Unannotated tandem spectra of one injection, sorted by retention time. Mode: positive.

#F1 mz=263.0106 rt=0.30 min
m_z = [80.9484,82.9454,98.9757,116.9863,132.0764,135.0028,141.9932,144.9806,158.9965,162.9910,177.0070,205.0019,216.1227,263.0126]
int = [38,55,13,6,4,100,5,14,20,6,9,6,5,13]

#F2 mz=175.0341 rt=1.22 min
m_z = [55.9351,88.9689,90.9481,97.0079,106.9921,107.9507,114.9717,125.0025,128.9508,135.9453,146.9611,151.9374,158.0026,175.0339]
int = [14,14,13,21,63,11,21,100,75,21,36,15,38,22]

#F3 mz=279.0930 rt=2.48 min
m_z = [52.9430,59.9685,80.9484,82.9454,86.0969,90.9770,149.0232,164.9204,178.7809,219.0567,220.0603,220.9344,229.9757,279.0929]
int = [2,1,18,9,11,7,4,6,2,20,4,2,1,100]

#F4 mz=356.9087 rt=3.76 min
m_z = [79.0919,80.9485,89.8888,90.9771,91.9803,95.0859,96.9222,97.0183,132.1190,132.9684,212.8183,220.9343,230.1571,288.9218]
int = [5,12,6,100,5,5,11,6,6,5,5,68,5,25]

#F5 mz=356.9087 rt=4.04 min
m_z = [73.9655,74.0147,80.9483,82.9454,90.9770,96.9222,105.9709,164.9206,189.8141,192.9770,220.9341,231.0961,288.9213,299.7338]
int = [4,4,11,7,100,6,6,7,5,5,59,9,22,5]

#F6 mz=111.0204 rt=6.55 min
m_z = [58.9891,69.0453,70.0658,72.9376,77.9992,83.0608,87.0045,88.0047,89.0023,96.0096,97.0098,98.0075]
int = [3,4,8,3,7,7,100,78,29,11,39,19]

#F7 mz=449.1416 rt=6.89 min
m_z = [75.0655,80.9483,90.9770,149.0232,150.0295,184.8885,349.2778]
int = [7,17,100,8,6,13,9]

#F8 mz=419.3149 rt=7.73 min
m_z = [57.0706,71.0861,72.0894,85.1016,149.0231,150.0265]
int = [20,42,3,24,100,9]

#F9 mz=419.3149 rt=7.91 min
m_z = [57.0706,71.0861,72.0895,85.0766,85.1016,149.0232,150.0263,167.0338,324.2689]
int = [31,56,3,2,34,100,9,2,2]

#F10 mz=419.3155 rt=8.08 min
m_z = [57.0706,71.0861,72.0894,85.1016,149.0232,150.0267,247.2022,295.2502,308.8419,321.1599,343.6919,354.8694,368.1345,408.1105]
int = [26,59,4,38,100,12,3,3,3,3,3,3,3,2]

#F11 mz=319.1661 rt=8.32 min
m_z = [90.9770,107.9670,118.0867,137.0642,139.0042,184.8887,220.7647,252.8752,272.8931,273.8890,274.8554,296.9054,316.2759,319.1659]
int = [22,4,2,2,2,13,2,5,4,4,4,3,2,100]

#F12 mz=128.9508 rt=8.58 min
m_z = [77.9993,86.0068,87.0045,96.0097,111.9685,113.9638]
int = [8,7,100,11,5,69]

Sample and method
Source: Homo sapiens
Instrument: Q Exactive
Material: blood plasma
Project: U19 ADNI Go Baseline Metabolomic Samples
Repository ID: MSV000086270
